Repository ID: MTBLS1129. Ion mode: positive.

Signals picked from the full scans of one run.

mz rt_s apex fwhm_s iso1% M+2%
893.552 421 3.5e3 2 - -
566.275 421 2.2e4 3 27 -
810.596 421 9.2e3 3 - -
806.559 421 6.3e3 3 - -
588.258 421 6.2e3 3 - -
512.280 421 6.1e3 3 69 -
529.254 421 5.7e3 3 53 -
279.612 421 4.2e3 3 - -
367.181 421 3.7e3 4 42 -
611.922 421 3.7e3 3 58 -
495.237 421 3.6e3 4 - -
620.192 421 3.5e3 3 - -
605.246 421 3.2e3 3 - -
963.638 422 2.0e4 3 43 -
504.533 422 1.4e4 3 - -
518.255 422 1.3e4 4 19 -
483.945 422 1.2e4 2 - -
500.243 422 8.8e3 3 - -
464.532 422 8.0e3 2 - -
985.609 422 7.4e3 3 56 -
520.772 422 7.3e3 3 - -
290.139 422 7.0e3 4 - -
493.809 422 6.8e3 3 - -
302.615 422 6.3e3 4 - -
760.926 422 5.2e3 3 75 -
271.980 422 5.1e3 3 - -
530.255 422 4.3e3 2 - -
640.428 422 3.9e3 4 76 -
262.637 422 3.2e3 4 - -
270.625 422 3.1e3 2 - -
273.166 422 1.1e4 3 - -
421.271 422 6.8e3 4 26 -
459.219 422 3.7e3 4 - -
579.272 422 3.4e3 3 - -
252.649 422 4.0e3 4 49 -
533.305 422 7.0e3 2 45 -
781.950 422 5.3e3 2 78 -
514.332 423 1.7e4 3 64 -
541.294 423 1.0e4 3 50 -
531.307 423 9.8e3 3 58 -
273.674 423 9.6e3 3 - -
500.799 423 4.6e3 3 - -
177.957 423 4.4e3 6 - -
491.792 423 3.5e3 3 57 -
526.173 423 1.7e4 2 - -
528.918 423 6.7e3 2 - -
370.365 423 6.6e3 4 24 -
283.661 423 6.3e3 4 - -
283.175 423 6.1e3 4 - -
291.646 423 5.7e3 4 - -
794.991 423 4.7e3 3 99 -
839.523 423 4.1e3 2 89 -
510.768 423 3.2e3 3 - -
847.514 423 3.1e3 3 84 -
627.468 423 2.2e4 3 29 -
184.072 423 1.4e4 4 - -
805.025 423 1.3e4 2 89 -
294.188 423 1.2e4 4 47 -
808.025 423 7.8e3 3 72 -
283.179 423 6.3e3 4 - -
375.213 423 5.1e3 3 59 -
312.159 423 4.0e3 4 - -
388.205 423 3.5e3 5 45 -
797.031 423 3.2e3 2 104 -
299.656 423 3.2e3 4 - -
571.304 423 3.1e3 3 62 -
646.278 424 1.6e4 4 43 19
323.638 424 1.5e4 4 33 -
625.315 424 1.5e4 4 - -
552.331 424 1.4e4 3 42 -
530.378 424 1.2e4 4 - -
535.358 424 1.2e4 3 103 -
592.346 424 1.0e4 4 33 21
626.303 424 8.9e3 4 24 26
311.163 424 8.4e3 4 39 -
303.192 424 8.0e3 3 44 -
332.628 424 7.6e3 4 38 -
630.304 424 4.9e3 4 - -
585.827 424 4.0e3 4 60 -
312.165 424 3.6e3 3 - -
272.656 424 3.6e3 3 - -
632.943 424 3.4e3 3 72 -
631.328 424 2.3e4 4 23 -
554.335 424 1.1e4 3 55 -
333.623 424 3.2e3 5 - -
614.337 424 8.3e3 4 33 -
600.401 424 6.9e3 3 29 -
315.650 424 6.4e3 4 39 -
632.949 424 3.3e3 4 74 -
442.389 425 7.1e3 3 23 -
735.415 425 5.9e3 3 42 -
468.440 425 4.3e3 2 33 -
661.450 425 3.8e3 4 78 -
475.280 425 5.3e3 7 - -
339.288 426 5.6e3 9 23 -
125.086 427 5.8e3 3 - -
337.104 427 3.7e3 14 - -
297.239 427 5.2e3 3 - -
530.321 428 8.2e3 3 28 -
229.142 428 4.5e3 4 - -
367.317 428 3.3e3 3 - -
490.329 428 3.1e3 4 - -
724.531 428 4.0e3 6 - -
487.236 428 1.0e4 3 - -
367.196 428 6.3e3 3 23 -
488.247 428 3.6e3 3 - -
311.254 429 2.3e4 2 19 -
413.221 429 2.0e4 3 24 6
184.111 429 1.7e4 3 23 -
329.268 429 1.4e4 3 19 -
550.624 429 7.1e3 2 - -
351.249 429 6.8e3 3 20 -
219.210 429 6.6e3 3 23 -
441.238 429 6.3e3 3 28 -
430.209 429 3.4e3 3 - -
193.115 429 3.2e3 4 - -
204.626 429 3.2e3 3 - -
397.242 429 3.1e3 2 - -
634.338 429 6.3e3 4 37 -
458.800 429 3.5e3 3 46 -
217.104 430 5.7e3 2 - -
327.231 430 3.7e3 3 - -
504.343 430 3.5e3 3 32 -
379.282 430 3.5e3 3 - -
437.197 430 3.4e3 5 - -
488.357 431 2.0e4 7 - -
229.139 431 4.6e3 12 - -
125.086 431 6.4e3 3 - -
362.237 431 3.5e3 8 - -
706.524 432 4.5e3 2 45 -
359.150 433 1.9e4 3 21 -
285.221 433 1.6e4 3 21 -
325.201 433 1.1e4 3 36 27
347.195 433 6.0e3 3 20 -
409.166 433 5.4e3 3 22 -
357.145 433 4.6e3 2 24 -
564.261 433 4.1e3 8 - -
471.139 433 3.3e3 3 - -
383.278 433 3.1e3 8 - -
267.210 433 5.1e3 3 25 -
548.295 433 8.2e3 10 28 -
282.635 433 6.1e3 7 42 -
300.289 433 5.2e3 3 - -
485.301 433 1.0e4 3 48 -
445.269 433 9.0e3 3 21 -
867.543 433 7.9e3 4 42 -
484.250 433 6.2e3 3 - -
798.536 433 6.0e3 5 31 -
534.304 433 4.3e3 3 44 -
392.288 433 4.3e3 4 - -
567.269 433 4.2e3 4 30 -
632.432 433 3.7e3 4 34 -
294.315 434 1.9e4 3 20 -
461.234 434 1.8e4 3 21 -
337.273 434 1.7e4 3 21 -
263.237 434 1.3e4 3 - -
522.249 434 1.0e4 4 25 47
485.307 434 1.0e4 3 23 -
355.283 434 7.7e3 3 - -
466.832 434 6.8e3 2 - -
312.326 434 6.4e3 3 20 -
253.652 434 6.2e3 3 - -
439.235 434 5.8e3 3 23 -
448.321 434 4.9e3 4 - -
429.780 434 4.5e3 3 45 -
502.262 434 4.4e3 4 - -
377.265 434 4.1e3 3 - -
261.646 434 4.1e3 4 - -
388.393 434 6.2e3 3 26 -
245.227 434 5.7e3 3 22 -
751.395 434 5.6e3 3 - -
530.359 434 1.1e4 3 24 -
341.304 434 6.5e3 14 - -
165.989 435 8.1e3 42 - -
733.402 435 7.3e3 3 40 -
463.237 435 6.9e3 2 24 -
287.236 435 5.6e3 3 21 -
273.663 435 4.4e3 3 - -
209.120 435 1.3e4 3 29 -
274.673 435 7.4e3 3 29 -
197.173 436 1.5e4 60 - -
437.197 436 3.2e3 3 - -
485.112 436 2.1e4 3 34 24
445.122 436 3.9e3 3 39 -
282.281 436 4.2e3 4 - -
229.142 436 4.1e3 4 - -
282.277 437 4.1e3 3 - -
217.107 437 5.4e3 4 - -
335.153 437 6.5e3 3 - -
317.181 438 9.2e3 3 - -
372.269 438 4.4e3 4 - -
538.384 438 3.6e3 2 - -
362.236 438 3.3e3 4 - -
493.329 439 1.5e4 2 - -
751.412 439 6.8e3 3 - -
413.270 439 7.1e3 18 26 -
514.326 439 6.1e3 3 - -
577.413 439 1.6e4 79 14 -
319.196 440 1.7e4 3 15 -
189.131 440 1.1e4 3 35 -
456.225 440 1.1e4 3 - -
393.232 440 8.0e3 3 25 -
366.267 440 6.0e3 1 59 -
539.160 440 5.7e3 3 - -
411.202 440 5.4e3 3 31 -
548.404 440 5.3e3 3 71 -
340.397 440 5.0e3 4 - -
523.189 440 4.2e3 3 - -
265.253 440 4.2e3 3 - -
207.105 440 4.0e3 3 27 -
551.397 440 3.9e3 2 61 -
360.220 440 3.9e3 3 - -
461.220 440 3.3e3 3 - -
378.269 440 1.5e4 3 - -
423.259 440 1.2e4 3 34 -
206.107 440 9.6e3 3 25 -
576.909 440 7.4e3 3 26 -
534.391 440 4.1e3 9 - -
399.262 440 3.5e3 6 - -
536.409 440 6.7e3 3 - -
507.219 440 4.2e3 3 - -
427.285 441 1.2e4 3 - -
400.276 441 4.8e3 2 - -
538.344 441 3.5e3 4 - -
437.192 441 4.3e3 17 - -
362.237 441 3.1e3 2 - -
133.063 442 4.1e3 71 - -
326.304 442 5.4e3 4 - -
344.257 442 3.1e3 3 - -
362.244 443 3.4e3 3 - -
143.958 443 6.0e3 32 - -
428.335 443 4.8e3 29 - -
149.081 443 4.8e3 30 - -
166.104 443 3.3e3 5 - -
337.104 444 3.7e3 12 - -
305.246 444 3.0e3 2 - -
478.328 444 9.4e3 29 - -
229.139 444 4.7e3 13 - -
437.190 444 3.7e3 7 30 -
362.238 444 3.4e3 10 - -
186.981 444 3.4e3 29 - -
472.361 444 4.1e3 18 - -
398.761 444 3.2e3 8 - -
735.416 444 1.2e4 3 40 -
372.274 444 4.9e3 8 - -
496.339 444 4.9e3 4 23 -
504.345 444 4.1e3 10 - -
184.985 445 8.2e3 29 10 -
437.197 445 4.0e3 3 - -
125.082 445 8.3e3 3 - -
538.383 446 7.2e3 3 27 -
308.190 446 3.7e3 2 - -
560.379 446 3.1e3 3 - -
546.484 446 3.4e3 21 42 -
730.524 447 3.5e3 5 39 -
338.340 447 3.9e3 8 - -
351.217 448 1.9e4 3 30 16
383.165 448 6.6e3 3 24 -
717.417 448 4.8e3 3 44 -
247.167 448 4.5e3 6 - -
807.578 448 4.1e3 3 - -
259.170 448 3.8e3 2 - -
128.061 448 3.4e3 3 - -
452.169 448 3.3e3 3 - -
766.568 448 3.2e3 2 - -
666.473 448 3.2e3 11 - -
269.227 448 3.1e3 3 - -
563.348 448 3.1e3 3 - -
293.224 448 9.6e3 3 - -
435.182 448 7.9e3 4 25 -
518.362 448 6.0e3 3 28 -
735.398 448 4.5e3 2 - -
752.519 448 3.8e3 19 39 -
389.170 448 3.5e3 2 - -
245.154 448 3.2e3 2 - -
453.160 448 3.2e3 4 - -
480.343 448 4.1e3 4 - -
723.496 448 3.1e3 7 - -
305.247 449 1.3e4 4 - -
562.425 449 5.1e3 4 - -
166.107 449 3.5e3 6 - -
218.151 449 3.1e3 3 - -
679.415 450 4.9e3 3 43 -
399.323 450 3.6e3 2 - -
229.142 450 4.9e3 7 - -
378.299 450 4.5e3 6 - -
217.104 450 6.4e3 5 - -
372.272 450 4.3e3 15 - -
321.210 450 9.2e3 2 - -
151.034 450 6.7e3 1 - -
241.883 450 6.2e3 1 - -
280.098 450 5.9e3 21 - -
346.258 450 4.4e3 2 - -
504.342 451 3.8e3 9 - -
355.282 451 3.7e3 4 - -
343.286 451 1.7e4 18 - -
256.263 451 1.6e4 4 - -
403.283 451 4.7e3 3 - -
868.544 451 3.9e3 10 - -
381.299 452 7.8e3 3 - -
400.771 452 3.4e3 25 - -
318.228 452 5.8e3 3 35 -
219.210 452 1.7e4 3 17 -
352.177 452 1.7e4 3 21 39
311.150 452 1.6e4 3 - -
238.222 452 8.1e3 3 - -
334.204 452 7.0e3 3 22 -
255.232 452 6.4e3 3 - -
313.147 452 5.8e3 3 - -
293.178 452 5.3e3 3 - -
385.345 452 5.0e3 3 - -
217.107 453 4.6e3 2 - -
735.675 453 1.7e4 3 - -
742.777 453 8.4e3 1 - -
796.549 453 8.2e3 3 - -
755.493 453 3.9e3 2 - -
473.416 454 2.3e4 2 - -
377.185 454 2.0e4 3 47 -
159.076 454 1.8e4 3 8 -
753.360 454 1.1e4 2 42 47
325.138 454 1.0e4 2 16 -
804.400 454 9.7e3 3 41 -
378.183 454 9.7e3 3 42 -
360.209 454 8.6e3 2 57 -
529.255 454 8.6e3 2 26 -
585.318 454 3.9e3 3 - -
721.559 454 3.1e3 2 - -
484.436 455 1.9e4 3 27 -
757.374 455 4.2e3 3 - -
163.148 455 3.2e3 3 - -
510.452 455 2.3e4 2 27 -
669.417 455 1.5e4 5 38 -
627.532 455 9.0e3 49 40 -
603.533 455 7.7e3 44 40 -
245.227 455 6.4e3 3 - -
131.084 455 5.1e3 3 - -
437.300 455 4.7e3 26 - -
171.116 455 4.7e3 3 - -
575.503 455 4.0e3 7 - -
526.313 455 3.9e3 6 - -
594.484 455 3.2e3 14 - -
629.549 455 3.1e3 38 - -
606.549 455 3.1e3 3 - -
235.169 455 2.3e4 3 17 -
327.215 455 2.3e4 3 32 15
850.551 455 2.2e4 3 35 9
733.380 455 2.1e4 2 40 -
118.064 455 1.9e4 49 - -
259.170 455 1.7e4 3 19 -
359.165 455 1.1e4 3 - -
687.389 455 1.1e4 3 38 46
207.136 455 1.1e4 3 13 -
717.683 455 9.0e3 2 - -
605.550 455 8.4e3 52 39 -
411.182 455 7.2e3 5 26 -
778.534 455 6.3e3 2 - -
365.161 455 6.1e3 4 - -
744.592 455 5.9e3 43 - -
128.061 455 5.9e3 3 - -
813.682 455 5.6e3 8 38 22
203.178 455 5.6e3 3 - -
703.846 455 5.6e3 3 - -
794.593 455 5.6e3 5 34 -
115.053 455 5.2e3 3 - -
249.185 455 4.8e3 3 - -
135.116 455 4.5e3 3 - -
675.432 455 4.3e3 3 39 -
177.163 455 4.1e3 3 - -
209.153 455 4.1e3 3 - -
289.243 455 3.9e3 3 - -
121.100 455 3.5e3 3 - -
191.179 455 3.5e3 3 - -
346.273 455 3.4e3 3 - -
105.069 455 3.3e3 3 - -
175.146 455 3.1e3 2 - -
91.053 455 3.1e3 2 - -
151.147 455 3.1e3 3 - -
189.124 455 3.1e3 2 - -
770.609 455 3.1e3 43 - -
193.120 455 3.1e3 3 - -
782.851 456 2.3e4 3 - -
728.578 456 1.0e4 3 - -
746.595 456 8.5e3 45 38 -
245.224 456 6.3e3 3 - -
223.167 456 5.9e3 3 - -
876.569 456 4.2e3 3 47 29
417.200 456 4.0e3 4 - -
601.517 456 3.6e3 49 38 -
833.587 456 3.6e3 4 - -
358.165 456 3.4e3 3 - -
848.537 456 3.3e3 3 39 -
769.602 456 3.3e3 5 - -
774.611 456 3.2e3 50 - -
793.555 456 3.1e3 2 - -
752.522 456 6.1e3 5 - -
633.521 456 4.4e3 3 39 -
480.343 456 6.0e3 3 - -
218.151 457 3.5e3 18 - -
425.287 457 1.0e4 3 22 -
185.115 457 6.0e3 6 - -
